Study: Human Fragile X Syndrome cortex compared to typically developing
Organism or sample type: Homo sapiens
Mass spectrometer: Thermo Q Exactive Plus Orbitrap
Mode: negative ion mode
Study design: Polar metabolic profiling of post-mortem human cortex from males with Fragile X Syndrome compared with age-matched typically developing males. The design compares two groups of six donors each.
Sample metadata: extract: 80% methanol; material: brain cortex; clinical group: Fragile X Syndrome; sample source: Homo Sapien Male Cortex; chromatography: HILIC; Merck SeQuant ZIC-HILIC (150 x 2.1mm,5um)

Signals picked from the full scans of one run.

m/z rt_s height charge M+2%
76.969 201 4.2e5 - -
121.040 203 4.5e5 - -
128.034 205 3.7e5 - -
166.053 207 8.4e5 - -
94.979 208 1.0e6 - -
106.040 214 1.7e6 - -
89.023 216 2.1e6 - -
76.969 219 3.9e5 - -
83.024 223 5.0e5 - -
132.056 223 4.6e5 - -
133.991 227 4.9e5 1 5
89.023 229 2.4e6 - -
192.033 229 7.7e5 - -
102.055 229 4.1e5 1 -
114.055 229 3.7e5 - -
103.039 235 4.3e5 - -
109.040 236 4.8e5 - -
111.019 239 6.8e6 1 1
102.055 239 4.8e5 - -
89.023 240 2.5e6 - -
76.969 240 3.9e5 - -
106.040 243 2.4e6 - -
107.035 243 9.0e5 - -
109.040 243 5.6e5 - -
83.024 243 5.0e5 - -
145.051 243 3.9e5 1 -
76.969 248 3.7e5 - -
249.063 249 6.5e5 1 2
217.119 252 4.2e5 - -
102.055 252 4.0e5 - -
103.039 253 1.0e6 1 -
76.969 253 3.9e5 - -
88.039 256 6.2e5 - -
189.033 261 1.3e6 1 5
155.045 261 5.2e5 1 -
132.011 262 6.2e6 1 1
76.969 262 3.6e5 - -
134.046 265 1.2e6 1 -
88.039 265 7.6e5 - -
218.103 273 1.7e7 1 1
166.053 273 8.3e5 - -
437.214 273 8.3e5 1 4
76.969 273 4.1e5 - -
88.039 275 8.0e5 - -
102.055 275 4.0e5 - -
89.023 276 2.5e6 - -
112.050 278 5.8e6 - -
188.056 278 5.8e5 - -
130.050 282 4.4e5 1 -
462.174 282 9.2e5 1 4
164.071 288 7.0e6 1 -
94.979 288 1.1e6 - -
76.969 288 3.9e5 - -
147.044 288 3.8e5 1 -
93.033 289 1.4e6 - -
190.071 289 7.2e5 1 -
166.017 289 5.8e5 1 -
408.141 290 9.7e5 1 3
487.132 290 4.5e5 1 -
89.023 291 5.7e6 - -
102.055 291 4.9e5 1 -
306.058 291 5.2e5 1 2
111.019 292 5.6e6 1 1
103.039 292 4.2e5 - -
279.039 294 7.2e5 - -
181.050 294 6.8e5 1 -
243.062 294 1.9e6 1 -
495.118 295 9.0e5 - -
82.953 295 4.3e5 - -
76.969 295 4.3e5 - -
89.023 296 2.4e7 - -
92.024 296 8.6e5 - -
157.122 296 7.2e5 - -
178.017 299 1.5e6 1 -
160.061 301 5.9e5 - -
379.101 301 1.5e6 1 2
341.080 302 1.1e6 1 3
89.023 304 7.1e7 - -
112.050 305 1.9e6 - -
103.039 305 6.3e5 1 -
136.033 306 3.2e6 - -
109.039 306 3.6e5 - -
145.051 306 3.6e5 - -
91.028 308 6.0e5 - -
203.103 308 4.9e5 - -
135.025 308 3.8e5 - -
92.024 309 2.5e6 1 -
89.020 309 6.6e5 - -
281.126 309 4.9e5 1 1
157.012 311 8.7e5 - -
157.122 311 7.9e5 - -
131.090 311 5.7e5 - -
71.012 311 4.6e5 - -
89.023 312 1.3e8 - -
135.030 312 6.4e7 1 -
293.052 312 2.7e6 1 -
112.050 312 2.0e6 - -
91.039 312 1.3e6 - -
136.027 312 1.0e6 1 -
76.969 312 4.7e5 - -
102.055 312 4.7e5 - -
451.073 312 3.6e5 - -
189.057 314 9.6e6 1 -
92.024 314 2.7e6 - -
188.060 314 2.5e6 1 24
89.031 315 4.6e5 - -
106.040 316 2.4e6 1 -
107.035 316 8.9e5 - -
71.012 316 5.7e5 - -
132.056 316 5.7e5 - -
145.051 316 3.6e5 - -
89.023 318 1.9e8 - -
329.037 319 5.2e5 1 6
130.086 321 1.3e7 1 -
226.083 321 5.0e5 - -
89.023 323 2.1e8 1 1
187.041 323 4.7e7 1 -
186.045 323 1.2e7 1 26
270.976 323 2.0e6 - -
221.012 323 9.7e5 - -
288.986 323 9.0e5 - -
192.997 323 4.6e5 - -
269.979 324 4.8e5 - -
128.034 325 7.7e6 - -
87.007 325 9.1e5 - -
115.020 326 4.0e5 - -
89.023 328 2.0e8 - -
106.040 328 6.2e6 - -
107.035 328 1.7e6 - -
132.056 328 1.3e6 - -
109.039 328 9.4e5 - -
120.056 328 6.9e5 - -
189.045 328 6.1e5 - -
91.029 328 5.1e5 - -
171.067 328 4.7e5 - -
90.008 328 4.5e5 - -
88.039 328 4.4e5 - -
71.012 328 3.7e5 - -
94.979 329 1.2e6 - -
365.091 329 4.4e5 1 3
89.023 332 1.3e8 - -
166.053 332 6.7e5 - -
112.050 333 1.9e6 - -
83.024 333 4.5e5 - -
196.072 338 1.8e6 1 -
217.083 339 5.7e6 1 -
157.122 339 7.7e5 - -
76.969 339 4.8e5 - -
93.033 343 1.4e6 - -
267.074 345 2.3e7 1 -
535.155 345 8.6e5 1 -
557.137 345 4.1e5 - -
112.050 346 1.8e6 - -
396.116 346 6.4e5 1 -
89.023 348 2.7e7 - -
128.034 349 2.7e7 1 -
330.069 349 4.2e5 1 3
176.056 349 4.2e5 1 -
76.969 351 5.5e5 - -
148.043 352 1.5e6 - -
142.998 352 4.9e5 - -
90.026 353 8.8e5 - -
157.122 353 7.6e5 - -
144.029 355 3.6e5 - -
203.082 356 2.5e6 1 -
76.969 356 6.7e5 - -
320.062 356 5.0e5 - -
302.052 356 4.1e5 - -
142.998 358 6.6e5 1 -
173.008 358 4.0e5 - -
102.055 361 5.1e5 - -
89.023 362 2.4e7 - -
106.040 362 1.6e6 1 -
107.035 362 5.7e5 - -
126.019 362 4.8e5 - -
199.072 362 4.8e5 1 -
132.056 362 3.9e5 - -
192.033 364 7.4e5 1 -
144.029 365 7.9e5 1 -
89.023 366 1.9e7 - -
112.050 366 1.9e6 - -
146.045 368 2.7e6 1 -
166.053 369 7.4e5 - -
126.019 371 4.7e5 - -
89.023 372 1.5e7 - -
129.018 372 5.1e5 - -
106.980 374 3.6e5 - -
189.040 375 2.8e6 1 -
242.078 375 8.2e5 - -
124.990 378 2.2e7 1 4
94.979 378 3.1e6 - -
130.086 378 2.4e6 - -
90.026 378 6.4e5 - -
102.055 378 4.9e5 - -
79.956 379 4.6e5 - -
106.980 381 4.1e5 1 -
163.060 382 1.9e6 1 -
76.969 382 8.7e5 - -
166.053 382 7.0e5 - -
107.035 384 4.3e5 - -
89.023 385 1.5e7 - -
243.062 385 8.2e5 1 -
277.025 387 7.1e5 1 5
76.969 390 8.6e5 - -
89.023 392 1.5e7 - -
102.055 392 4.9e5 - -
108.019 394 7.1e5 - -
129.018 395 4.5e5 - -
173.007 397 5.6e5 1 -
151.025 398 4.0e7 1 -
116.071 398 5.6e6 - -
130.086 398 2.3e6 - -
325.042 398 8.5e5 - -
108.019 398 7.7e5 1 -
152.022 398 6.1e5 1 -
112.050 400 1.9e6 - -
106.040 400 1.1e6 - -
88.039 400 3.9e5 - -
89.023 401 1.3e7 - -
152.995 401 1.9e6 - -
89.023 405 1.3e7 - -
282.085 410 3.0e6 1 -
129.018 410 6.2e5 - -
102.055 410 5.3e5 - -
114.055 411 2.4e6 1 -
204.087 414 9.2e5 - -
93.033 416 1.3e6 - -
89.023 417 1.3e7 - -
179.055 417 1.7e6 - -
102.055 417 4.8e5 - -
128.034 417 4.1e5 - -
149.045 418 8.1e5 1 -
383.123 418 4.8e5 1 4
180.066 420 8.0e6 1 -
354.032 420 4.5e5 1 7
105.018 421 6.0e5 - -
202.048 421 4.3e5 - -
265.074 422 4.5e5 1 -
333.012 422 3.6e5 - -
151.060 423 3.7e6 1 1
311.116 423 1.0e6 1 3
76.969 423 9.4e5 - -
89.023 426 1.1e7 - -
175.072 426 5.1e5 - -
283.069 426 1.3e6 1 -
172.957 427 6.1e5 - -
106.040 430 6.4e5 - -
383.114 430 1.5e6 1 4
94.979 431 2.5e6 - -
295.084 431 9.2e5 1 3
102.055 433 4.5e5 - -
89.023 434 1.1e7 - -
135.029 442 1.9e7 1 1
75.007 442 4.5e5 - -
664.119 443 5.4e5 1 -
239.003 443 4.9e5 - -
279.053 443 3.7e5 1 2
106.040 444 6.0e5 1 -
323.079 444 5.0e5 1 4
378.098 444 3.7e5 1 3
89.023 446 1.0e7 - -
112.050 446 1.5e6 - -
102.055 447 6.0e5 - -
89.023 449 1.0e7 - -
245.043 451 1.1e7 1 1
335.050 451 3.7e5 1 -
167.020 452 4.7e6 1 1
94.979 453 2.4e6 - -
76.969 456 9.6e5 - -
142.998 456 3.6e5 - -
325.095 458 5.3e5 1 -
129.018 458 4.1e5 - -
142.998 460 4.3e5 - -
181.071 462 4.9e6 1 1
89.023 463 9.1e6 - -
142.998 466 8.3e5 - -
230.067 466 3.6e5 - -
116.071 468 7.4e5 - -
355.105 468 7.1e5 1 4
129.018 468 5.3e5 - -
145.013 468 3.8e5 - -
371.137 468 1.5e6 1 3
290.088 468 1.3e6 1 2
370.140 468 3.8e5 - -
189.087 469 6.2e5 1 -
102.055 469 5.2e5 - -
285.046 469 3.6e5 1 4
217.048 471 3.9e6 1 34
88.039 472 2.8e6 1 -
197.807 472 1.0e6 - -
399.131 472 9.6e5 1 4
195.810 472 7.9e5 - -
87.007 472 4.6e5 - -
119.034 472 4.0e5 - -
247.040 472 9.0e5 - -
429.142 472 4.0e5 - -
209.066 473 6.0e5 1 -
160.841 473 5.7e5 - -
162.838 473 5.3e5 - -
145.013 473 5.0e5 1 -
146.045 473 4.3e5 - -
111.008 473 3.9e5 - -
308.099 474 5.5e6 1 2
89.023 475 1.1e7 - -
226.996 475 5.3e6 1 36
226.012 475 5.3e5 1 -
288.120 475 4.5e5 - -
129.018 476 5.9e5 - -
87.007 476 4.1e5 - -
118.050 478 2.3e6 - -
275.054 478 1.3e6 1 38
173.008 479 2.1e6 1 -
99.007 479 8.2e5 - -
199.804 479 5.1e5 - -
102.055 479 4.9e5 - -
191.019 479 4.3e5 - -
74.023 479 3.6e5 - -
154.061 481 1.0e7 1 1
242.080 481 2.9e6 1 2
197.021 481 1.3e6 1 -
116.071 481 7.8e5 - -
78.958 481 4.9e5 - -
90.026 481 4.4e5 - -
347.060 481 3.8e5 - -
256.096 481 1.6e6 1 1
292.073 481 1.4e6 1 34
231.098 481 5.5e5 - -
171.006 482 5.2e6 1 -
202.072 482 2.1e6 1 1
318.096 482 1.5e6 1 -
132.867 482 5.2e5 - -
128.034 482 4.7e5 - -
230.013 482 4.4e5 1 5
88.039 483 2.7e7 - -
346.056 483 3.6e6 - -
208.985 483 9.1e5 1 37
166.038 485 4.1e5 - -
387.165 488 3.0e6 1 2
142.998 488 2.3e6 1 -
88.039 489 3.9e7 1 -
89.023 489 1.1e7 - -
76.969 489 7.9e5 - -
116.071 489 7.0e5 - -
130.061 491 1.2e7 1 1
165.040 491 9.1e6 1 -
93.033 492 1.4e6 - -
283.114 492 1.0e6 1 -
89.023 493 1.1e7 - -
157.122 495 8.6e5 - -
106.040 495 6.8e5 - -
144.066 495 5.1e5 - -
218.067 496 4.8e6 1 -
112.050 496 3.7e6 1 -
102.055 496 6.4e5 - -
195.050 498 6.9e6 1 1
144.066 498 1.2e6 - -
319.078 498 5.2e5 1 4
298.113 498 5.1e5 1 -
145.061 499 5.8e7 1 1
146.064 499 3.3e6 1 -
109.040 499 4.8e5 - -
127.050 500 6.7e6 1 2
126.002 500 1.0e6 - -
682.129 500 7.7e5 - -
146.058 500 4.8e5 - -
294.029 500 3.6e5 1 -
188.056 502 3.1e7 1 1
170.045 502 1.2e6 1 -
115.002 502 7.1e5 - -
89.023 503 1.0e7 - -
161.045 503 4.9e6 1 1
131.045 503 6.9e5 - -
87.007 505 1.6e6 - -
79.956 505 9.1e5 - -
167.043 505 4.3e5 - -
236.067 505 4.3e5 1 -
200.056 505 3.7e5 - -
271.004 506 6.4e5 1 11
99.044 506 5.7e5 - -
254.078 506 4.7e5 1 -
300.040 506 1.1e6 1 5
379.069 506 4.0e5 1 5
124.006 508 2.9e7 1 5
76.969 508 9.3e5 - -
249.022 508 4.2e5 - -
89.023 509 9.6e6 - -
359.043 509 4.7e6 1 3
351.057 509 5.3e5 1 -
358.047 509 1.2e6 - -
175.024 510 6.8e7 1 1
87.007 510 1.8e6 - -
102.055 510 1.7e6 - -
93.033 510 1.3e6 - -
174.016 510 7.8e5 - -
78.958 510 6.2e5 - -
114.018 510 6.0e5 - -
115.002 512 3.6e6 - -
94.979 512 2.5e6 - -
114.018 515 2.8e6 - -
78.958 515 9.7e5 - -
